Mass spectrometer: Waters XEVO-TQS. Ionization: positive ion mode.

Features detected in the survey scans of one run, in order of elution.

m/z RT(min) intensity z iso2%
476.722 6.70 7.2e6 - -
477.106 6.70 6.9e6 - -
476.978 6.70 6.6e6 - -
248.864 6.70 4.9e6 - -
284.579 6.70 4.9e6 - -
228.510 6.70 3.3e6 - -
111.893 6.70 3.3e6 - -
142.615 6.70 3.2e6 - -
181.403 6.70 3.2e6 - -
140.695 6.70 3.1e6 - -
98.132 6.72 5.0e6 - -
248.736 6.72 4.8e6 - -
249.248 6.72 4.0e6 - -
248.544 6.72 3.7e6 - -
117.077 6.72 3.7e6 - -
344.040 6.72 3.5e6 - -
115.797 6.72 3.4e6 - -
99.156 6.73 4.0e6 - -
343.656 6.73 3.4e6 - -
150.424 6.73 3.4e6 - -
166.425 6.73 3.3e6 - -
115.861 6.73 2.8e6 - -
141.975 6.75 3.9e6 - -
604.604 6.75 3.3e6 - -
216.925 6.75 3.0e6 - -
559.865 6.77 6.0e6 - -
559.993 6.77 5.6e6 - -
559.801 6.77 4.8e6 - -
141.783 6.77 4.1e6 - -
559.609 6.77 3.2e6 - -
279.266 6.77 3.0e6 - -
176.858 6.77 2.9e6 - -
560.057 6.78 6.0e6 - -
560.185 6.78 5.9e6 - -
559.673 6.78 5.5e6 - -
560.121 6.78 5.5e6 - -
559.929 6.78 5.0e6 - -
559.737 6.78 4.8e6 - -
357.993 6.78 4.7e6 - -
199.580 6.78 3.4e6 - -
141.719 6.78 3.4e6 - -
198.812 6.80 5.8e6 - -
181.787 6.80 4.5e6 - -
357.929 6.80 3.9e6 - -
358.057 6.80 3.3e6 - -
112.021 6.80 3.1e6 - -
199.388 6.80 3.1e6 - -
111.637 6.80 2.9e6 - -
116.885 6.82 3.8e6 - -
182.427 6.82 2.8e6 - -
199.452 6.83 3.7e6 - -
160.921 6.83 3.6e6 - -
98.580 6.83 3.6e6 - -
158.361 6.85 3.9e6 - -
176.922 6.85 3.8e6 - -
184.347 6.85 3.5e6 - -
159.193 6.85 3.5e6 - -
87.187 6.85 3.0e6 - -
160.601 6.85 2.8e6 - -
167.193 6.87 4.6e6 - -
86.739 6.87 4.3e6 - -
142.871 6.87 3.9e6 - -
278.434 6.87 3.6e6 - -
121.686 6.87 3.0e6 - -
152.728 6.87 2.6e6 - -
521.014 6.88 7.1e6 - -
521.142 6.88 6.7e6 - -
521.334 6.88 6.4e6 - -
520.886 6.88 5.9e6 - -
98.068 6.88 4.8e6 - -
86.995 6.88 4.6e6 - -
521.398 6.88 4.4e6 - -
140.759 6.88 4.0e6 - -
141.591 6.88 3.7e6 - -
86.611 6.88 3.2e6 - -
183.387 6.88 3.0e6 - -
118.357 6.88 2.7e6 - -
86.803 6.88 2.7e6 - -
123.478 6.88 2.4e6 - -
521.206 6.90 5.8e6 - -
521.078 6.90 5.5e6 - -
521.270 6.90 5.3e6 - -
519.478 6.90 5.3e6 - -
56.208 6.90 3.5e6 - -
181.531 6.90 3.4e6 - -
128.598 6.90 3.4e6 - -
86.867 6.92 4.2e6 - -
200.156 6.92 3.8e6 - -
121.942 6.92 3.5e6 - -
199.516 6.92 3.3e6 - -
142.679 6.93 3.6e6 - -
87.123 6.93 3.5e6 - -
199.260 6.93 3.5e6 - -
140.567 6.93 3.2e6 - -
283.235 6.93 2.8e6 - -
199.644 6.95 4.7e6 - -
144.920 6.95 3.9e6 - -
138.391 6.95 2.7e6 - -
59.345 6.97 3.9e6 - -
219.550 6.97 3.8e6 - -
124.246 6.97 3.5e6 - -
115.605 6.97 3.5e6 - -
142.039 6.97 3.5e6 - -
125.014 6.97 3.0e6 - -
140.439 6.97 2.5e6 - -
141.719 6.98 4.7e6 - -
123.542 6.98 4.7e6 - -
176.602 6.98 2.8e6 - -
216.925 6.98 2.8e6 - -
141.079 7.00 3.6e6 - -
178.138 7.00 3.5e6 - -
143.960 7.00 3.2e6 - -
388.139 7.00 3.1e6 - -
172.762 7.02 4.8e6 - -
156.312 7.02 3.9e6 - -
387.819 7.02 3.8e6 - -
160.985 7.02 3.4e6 - -
198.428 7.02 3.3e6 - -
388.011 7.02 3.1e6 - -
128.854 7.02 2.8e6 - -
153.176 7.02 2.7e6 - -
401.836 7.03 6.1e6 - -
401.708 7.03 5.4e6 - -
402.028 7.03 5.4e6 - -
401.772 7.03 5.0e6 - -
401.964 7.03 4.8e6 - -
402.220 7.03 4.5e6 - -
144.792 7.03 4.5e6 - -
402.284 7.03 4.0e6 - -
401.644 7.03 3.8e6 - -
415.981 7.03 3.1e6 - -
401.900 7.05 6.3e6 - -
402.156 7.05 5.7e6 - -
183.067 7.05 4.9e6 - -
402.092 7.05 4.7e6 - -
117.525 7.05 4.2e6 - -
401.580 7.05 3.9e6 - -
220.126 7.05 3.3e6 - -
605.437 7.05 2.8e6 - -
97.428 7.05 2.5e6 - -
564.857 7.07 6.7e6 - -
564.793 7.07 6.5e6 - -
565.113 7.07 6.3e6 - -
564.921 7.07 5.9e6 - -
564.985 7.07 5.4e6 - -
565.305 7.07 4.0e6 - -
176.794 7.07 3.8e6 - -
98.708 7.07 3.3e6 - -
177.882 7.07 3.3e6 - -
143.255 7.07 3.2e6 - -
176.666 7.07 2.9e6 - -
125.270 7.07 2.6e6 - -
129.238 7.07 2.6e6 - -
141.783 7.07 2.5e6 - -
143.576 7.07 2.4e6 - -
142.551 7.08 3.3e6 - -
140.823 7.08 3.2e6 - -
141.015 7.08 3.1e6 - -
177.114 7.08 2.9e6 - -
145.048 7.10 3.9e6 - -
122.198 7.10 3.9e6 - -
158.425 7.10 3.9e6 - -
153.112 7.10 2.9e6 - -
97.492 7.10 2.9e6 - -
127.574 7.12 6.4e6 - -
182.555 7.12 4.3e6 - -
98.196 7.12 3.2e6 - -
171.162 7.12 3.2e6 - -
128.982 7.12 3.0e6 - -
117.141 7.12 2.8e6 - -
647.680 7.13 7.0e6 - -
648.128 7.13 6.6e6 - -
647.936 7.13 6.6e6 - -
647.744 7.13 6.4e6 - -
647.808 7.13 6.0e6 - -
198.876 7.13 5.7e6 - -
647.616 7.13 5.4e6 - -
648.384 7.13 4.6e6 - -
141.911 7.13 4.0e6 - -
216.989 7.13 4.0e6 - -
140.887 7.13 3.8e6 - -
167.257 7.13 3.7e6 - -
279.266 7.13 2.9e6 - -
115.669 7.13 2.8e6 - -
166.553 7.15 4.1e6 - -
116.053 7.15 3.7e6 - -
140.951 7.15 3.5e6 - -
121.558 7.15 3.1e6 - -
183.451 7.15 3.0e6 - -
219.486 7.17 5.1e6 - -
278.434 7.17 3.6e6 - -
123.478 7.17 2.8e6 - -
172.954 7.19 5.5e6 - -
142.807 7.19 4.2e6 - -
166.425 7.19 4.1e6 - -
87.123 7.19 3.6e6 - -
176.858 7.19 3.4e6 - -
86.931 7.19 3.3e6 - -
121.814 7.19 3.2e6 - -
176.538 7.19 2.8e6 - -
197.980 7.19 2.6e6 - -
181.403 7.20 4.2e6 - -
86.995 7.20 4.0e6 - -
141.975 7.20 3.5e6 - -
219.934 7.20 3.3e6 - -
219.806 7.20 3.0e6 - -
216.733 7.22 3.7e6 - -
159.193 7.22 2.4e6 - -
608.701 7.24 7.1e6 - -
608.509 7.24 6.8e6 - -
608.829 7.24 6.8e6 - -
609.021 7.24 6.8e6 - -
609.085 7.24 5.8e6 - -
609.149 7.24 5.3e6 - -
609.213 7.24 4.9e6 - -
609.533 7.24 4.3e6 - -
172.570 7.24 4.1e6 - -
182.427 7.24 3.8e6 - -
183.515 7.24 3.1e6 - -
86.803 7.24 3.1e6 - -
87.059 7.24 3.0e6 - -
160.665 7.24 2.9e6 - -
173.082 7.25 6.5e6 - -
609.277 7.25 5.2e6 - -
218.461 7.25 4.9e6 - -
173.466 7.25 3.8e6 - -
98.580 7.25 3.0e6 - -
140.631 7.25 2.7e6 - -
142.039 7.25 2.6e6 - -
445.936 7.27 7.1e6 - -
446.064 7.27 6.6e6 - -
446.320 7.27 6.3e6 - -
445.616 7.27 5.7e6 - -
446.384 7.27 5.6e6 - -
97.684 7.27 3.8e6 - -
446.512 7.27 3.8e6 - -
182.299 7.27 3.7e6 - -
121.686 7.27 3.3e6 - -
160.921 7.27 3.0e6 - -
141.655 7.27 2.9e6 - -
431.919 7.27 2.7e6 - -
160.601 7.27 2.5e6 - -
692.099 7.29 7.0e6 - -
692.163 7.29 6.8e6 - -
691.907 7.29 6.6e6 - -
692.227 7.29 6.5e6 - -
691.971 7.29 6.3e6 - -
691.715 7.29 6.2e6 - -
691.779 7.29 5.5e6 - -
692.291 7.29 5.5e6 - -
691.587 7.29 4.5e6 - -
692.547 7.29 4.3e6 - -
609.469 7.29 3.3e6 - -
127.510 7.29 2.9e6 - -
55.568 7.29 2.6e6 - -
692.355 7.30 5.6e6 - -
157.273 7.30 3.2e6 - -
220.062 7.30 2.9e6 - -
98.516 7.30 2.8e6 - -
115.797 7.32 4.3e6 - -
144.408 7.32 3.6e6 - -
97.556 7.32 3.3e6 - -
143.255 7.32 3.2e6 - -
140.759 7.34 4.4e6 - -
198.428 7.34 4.3e6 - -
121.558 7.34 3.5e6 - -
279.330 7.34 3.0e6 - -
176.666 7.35 2.4e6 - -
144.664 7.37 4.4e6 - -
121.814 7.37 4.3e6 - -
216.989 7.37 4.2e6 - -
199.644 7.37 3.6e6 - -
156.312 7.37 3.3e6 - -
145.176 7.37 3.2e6 - -
652.800 7.39 7.1e6 - -
652.736 7.39 5.7e6 - -
182.427 7.39 4.6e6 - -
184.283 7.39 3.8e6 - -
99.092 7.39 3.6e6 - -
181.659 7.39 3.6e6 - -
99.156 7.39 3.2e6 - -
140.503 7.39 3.2e6 - -
142.551 7.39 2.7e6 - -
652.544 7.40 7.1e6 - -
652.864 7.40 5.9e6 - -
651.520 7.40 5.5e6 - -
652.992 7.40 5.3e6 - -
653.184 7.40 5.2e6 - -
653.056 7.40 5.0e6 - -
159.065 7.40 4.9e6 - -
652.928 7.40 4.9e6 - -
124.182 7.40 4.8e6 - -
182.235 7.40 4.3e6 - -
121.622 7.40 3.8e6 - -
118.357 7.40 3.6e6 - -
115.605 7.40 3.6e6 - -
125.078 7.40 3.2e6 - -
181.595 7.40 3.2e6 - -
736.135 7.42 6.4e6 - -
736.199 7.42 6.3e6 - -
736.263 7.42 5.0e6 - -
198.492 7.42 3.6e6 - -
115.541 7.42 3.0e6 - -
182.363 7.42 2.9e6 - -
735.815 7.44 5.4e6 - -
182.491 7.44 4.7e6 - -
735.751 7.44 4.3e6 - -
736.327 7.44 4.1e6 - -
158.361 7.44 3.9e6 - -
183.195 7.44 3.9e6 - -
97.620 7.44 3.8e6 - -
278.434 7.44 3.4e6 - -
177.626 7.44 3.0e6 - -
177.690 7.44 2.6e6 - -
116.117 7.45 4.1e6 - -
142.679 7.45 3.4e6 - -
128.342 7.45 3.4e6 - -
140.439 7.45 3.3e6 - -
216.861 7.45 2.9e6 - -
123.478 7.45 2.9e6 - -
142.615 7.45 2.8e6 - -
183.451 7.45 2.6e6 - -
219.998 7.45 2.5e6 - -
490.355 7.47 7.0e6 - -
489.587 7.47 6.6e6 - -
490.483 7.47 4.9e6 - -
144.536 7.47 4.1e6 - -
140.695 7.47 3.8e6 - -
140.887 7.47 3.6e6 - -
123.542 7.47 3.4e6 - -
141.015 7.47 3.3e6 - -
183.515 7.47 3.1e6 - -
141.655 7.47 2.8e6 - -
173.466 7.47 2.4e6 - -
199.452 7.49 3.9e6 - -
219.870 7.49 3.7e6 - -
159.193 7.49 3.2e6 - -
166.489 7.49 2.9e6 - -
55.568 7.50 3.1e6 - -
173.210 7.52 5.6e6 - -
140.759 7.52 4.1e6 - -
145.048 7.52 3.9e6 - -
199.324 7.52 3.1e6 - -
158.425 7.52 3.0e6 - -
140.567 7.52 2.6e6 - -
696.580 7.54 6.7e6 - -
695.620 7.54 6.0e6 - -
696.708 7.54 5.2e6 - -
357.161 7.54 3.6e6 - -
697.092 7.54 3.4e6 - -
296.740 7.54 2.8e6 - -
138.455 7.55 6.9e6 - -
696.644 7.55 6.1e6 - -
697.028 7.55 4.8e6 - -
199.388 7.55 3.4e6 - -
124.694 7.55 3.4e6 - -
125.078 7.55 3.3e6 - -
110.485 7.55 2.8e6 - -
111.317 7.57 4.1e6 - -
97.684 7.57 3.4e6 - -
98.516 7.57 2.9e6 - -
170.970 7.57 2.8e6 - -
217.181 7.59 4.0e6 - -
140.951 7.59 3.8e6 - -
98.004 7.59 3.1e6 - -
609.085 7.59 3.0e6 - -
128.342 7.59 2.9e6 - -
220.254 7.59 2.9e6 - -
183.259 7.59 2.6e6 - -
173.338 7.60 5.4e6 - -
217.245 7.60 4.1e6 - -
115.669 7.60 2.9e6 - -
177.050 7.62 5.0e6 - -
144.856 7.62 4.7e6 - -
172.698 7.62 4.1e6 - -
184.283 7.62 3.7e6 - -
158.297 7.62 3.7e6 - -
216.861 7.62 3.7e6 - -
121.686 7.62 3.4e6 - -
200.092 7.62 3.4e6 - -
216.669 7.64 3.2e6 - -
124.886 7.64 2.8e6 - -
272.994 7.64 2.1e6 - -
533.559 7.65 4.6e6 - -
534.583 7.65 4.4e6 - -
216.733 7.65 4.2e6 - -
142.743 7.65 3.8e6 - -
740.039 7.67 6.6e6 - -
534.455 7.67 6.0e6 - -
739.911 7.67 6.0e6 - -
739.847 7.67 5.5e6 - -
183.131 7.67 5.0e6 - -
56.080 7.67 4.6e6 - -
534.519 7.67 4.1e6 - -
740.231 7.67 4.0e6 - -
142.935 7.67 3.9e6 - -
217.053 7.67 3.8e6 - -
176.730 7.67 3.5e6 - -
177.242 7.67 3.3e6 - -
140.631 7.67 3.3e6 - -
